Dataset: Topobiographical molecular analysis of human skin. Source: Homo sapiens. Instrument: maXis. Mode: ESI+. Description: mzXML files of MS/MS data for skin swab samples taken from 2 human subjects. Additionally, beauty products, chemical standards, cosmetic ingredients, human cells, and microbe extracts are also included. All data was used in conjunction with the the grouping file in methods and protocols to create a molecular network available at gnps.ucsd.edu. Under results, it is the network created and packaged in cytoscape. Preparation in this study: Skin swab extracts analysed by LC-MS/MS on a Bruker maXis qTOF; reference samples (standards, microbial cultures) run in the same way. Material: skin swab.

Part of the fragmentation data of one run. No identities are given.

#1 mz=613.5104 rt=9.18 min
98.0706 (55), 99.0416 (49), 109.1006 (55), 112.0864 (258), 113.0925 (161), 131.0917 (60), 139.1236 (57), 141.1132 (999), 142.1158 (55), 177.1076 (42), 192.9450 (49), 226.9649 (52), 227.1999 (713), 228.2045 (78), 255.2335 (580), 285.2827 (39), 309.2783 (55), 331.1875 (57), 354.2279 (60), 365.1548 (62), 376.7601 (55), 384.7641 (52), 403.3050 (42), 430.3783 (55), 608.9349 (52), 609.4453 (55)

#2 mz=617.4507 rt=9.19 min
112.0862 (22), 141.1118 (140), 142.1158 (38), 227.2016 (483), 228.2045 (146), 229.2096 (21), 255.2324 (514), 256.2348 (60), 257.2381 (21), 283.2666 (31), 305.2775 (24), 310.1040 (26), 363.2350 (21), 609.4249 (35), 611.4199 (21), 614.5023 (35), 614.5486 (22), 617.4431 (999)

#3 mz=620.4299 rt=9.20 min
133.0879 (87), 179.1204 (43), 227.2010 (999), 228.2056 (183), 229.2104 (76), 254.1893 (43), 255.2330 (910), 256.2364 (233), 283.2589 (91), 310.1390 (43), 389.1913 (44), 435.2133 (113), 456.8483 (48), 557.3649 (43), 575.0958 (68), 608.9176 (68), 617.4442 (725), 617.9454 (566), 618.1190 (65), 618.4469 (350), 618.5616 (43), 620.4226 (677)

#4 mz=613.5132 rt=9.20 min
95.0930 (48), 107.9656 (50), 112.0875 (178), 113.0903 (48), 141.1138 (999), 142.1138 (103), 159.0097 (55), 199.1733 (53), 211.2027 (45), 215.0955 (60), 227.2000 (532), 228.2068 (128), 255.2325 (364), 256.2350 (45), 283.2610 (133), 287.1511 (50), 331.1730 (50), 368.2462 (88), 376.7531 (58), 401.2260 (53), 403.3114 (75), 420.7729 (105), 611.0364 (53)

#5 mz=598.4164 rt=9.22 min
125.0687 (40), 135.1216 (40), 200.1636 (42), 227.1998 (846), 228.2012 (238), 253.2200 (42), 255.2317 (999), 256.2353 (214), 257.2404 (42), 279.2018 (45), 287.1575 (53), 309.2744 (40), 341.7370 (45), 357.7310 (47), 362.7346 (42), 379.2303 (44), 516.2104 (53), 529.3199 (44), 530.3405 (49), 584.4250 (40), 589.3983 (72), 589.9025 (51), 595.3087 (51), 595.4313 (521), 595.9286 (486), 596.2744 (45), 596.4335 (248)

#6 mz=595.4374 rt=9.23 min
109.0973 (28), 133.0841 (40), 157.0901 (28), 175.1040 (26), 199.1721 (35), 199.2057 (27), 211.2052 (37), 226.2139 (25), 227.2010 (388), 228.2041 (60), 241.2420 (30), 254.2367 (26), 255.2320 (623), 256.2355 (92), 257.2412 (34), 272.2037 (25), 284.2693 (28), 406.2272 (25), 436.3835 (27), 438.3127 (29), 552.3912 (26), 559.0040 (29), 560.3821 (33), 586.9111 (69), 589.3934 (29), 595.4285 (999)

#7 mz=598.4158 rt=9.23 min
107.9655 (53), 125.0666 (55), 133.0867 (55), 199.1705 (74), 221.1440 (53), 227.2005 (824), 228.2033 (198), 255.2317 (999), 256.2356 (140), 282.2760 (53), 406.7643 (66), 415.2000 (63), 481.8273 (55), 587.4306 (58), 588.0117 (66), 588.4312 (53), 589.4075 (71), 590.3812 (63), 594.3587 (58), 594.9163 (58), 595.2509 (53), 595.4324 (700), 595.7458 (55), 595.8282 (53), 595.9299 (708), 596.4311 (299), 596.6924 (63), 598.4082 (761)

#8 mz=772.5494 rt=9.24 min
95.0862 (89), 107.9655 (153), 109.1006 (114), 133.0848 (89), 177.1114 (285), 199.1703 (89), 211.2012 (93), 227.2034 (471), 228.2057 (214), 255.1187 (89), 255.2321 (493), 256.2347 (111), 265.0190 (93), 283.2635 (571), 284.2680 (121), 287.1533 (111), 301.1714 (96), 309.2787 (232), 310.2818 (89), 311.2925 (136), 312.3007 (93), 355.0562 (100), 371.1054 (139), 375.2055 (100), 429.0798 (118), 438.2378 (121), 640.3808 (103), 671.3972 (89), 720.7855 (93), 764.0224 (139), 764.5453 (103), 768.7191 (114), 769.5102 (121), 770.2371 (89), 770.8021 (93), 772.5416 (999)

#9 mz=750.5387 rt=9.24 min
111.1158 (114), 133.0836 (313), 151.0981 (106), 171.1345 (157), 172.1411 (119), 173.0841 (114), 177.1140 (144), 199.0991 (190), 211.2031 (182), 227.2007 (648), 228.2008 (207), 243.1231 (157), 244.1347 (123), 255.2313 (512), 256.2358 (330), 269.1389 (110), 283.2639 (681), 284.2672 (305), 287.1462 (102), 309.2793 (203), 311.2989 (220), 385.3569 (110), 521.4594 (148), 721.4742 (102), 742.5271 (135), 743.0134 (102), 744.4877 (140), 746.5198 (114), 746.8484 (233), 747.5071 (174), 747.8529 (123), 748.4916 (203), 750.5302 (999)

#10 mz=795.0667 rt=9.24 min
99.0475 (70), 118.0896 (89), 133.0855 (217), 199.1664 (171), 227.2009 (770), 228.2042 (165), 243.1293 (122), 255.2317 (815), 256.2346 (196), 257.2398 (89), 283.2639 (999), 284.2666 (211), 287.1511 (101), 309.2806 (98), 311.2935 (238), 312.2999 (85), 525.2800 (82), 552.3024 (82), 712.4585 (95), 755.4748 (177), 755.9828 (89), 756.4965 (73), 786.0456 (70), 791.5037 (89), 792.2869 (70), 792.5822 (107), 792.6574 (305), 792.8746 (70), 793.0787 (70)

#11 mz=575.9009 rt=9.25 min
97.1042 (50), 123.1264 (55), 124.9331 (48), 145.0621 (70), 177.1169 (58), 184.0308 (53), 227.2000 (613), 228.2006 (148), 252.8752 (50), 255.2317 (559), 256.2321 (110), 260.9211 (58), 277.9144 (53), 285.1699 (53), 335.7252 (50), 439.2536 (85), 451.4669 (50), 453.2895 (55), 536.1849 (55), 564.9086 (83), 565.9018 (48), 568.2264 (53), 568.8758 (58), 572.8613 (60), 573.4173 (527), 573.9150 (665), 575.8943 (999)

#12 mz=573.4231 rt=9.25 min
100.0890 (69), 113.0627 (72), 123.1153 (69), 177.1116 (83), 183.0288 (87), 227.2005 (877), 228.2057 (339), 228.2334 (90), 248.8698 (69), 255.2311 (895), 256.2338 (162), 265.9648 (87), 358.9768 (69), 381.2657 (97), 401.2614 (108), 539.4908 (94), 548.5192 (79), 565.2918 (69), 567.3621 (97), 567.9894 (94), 568.3733 (79), 570.3183 (115), 570.4612 (76), 570.9261 (108), 571.4061 (87), 573.4174 (999)
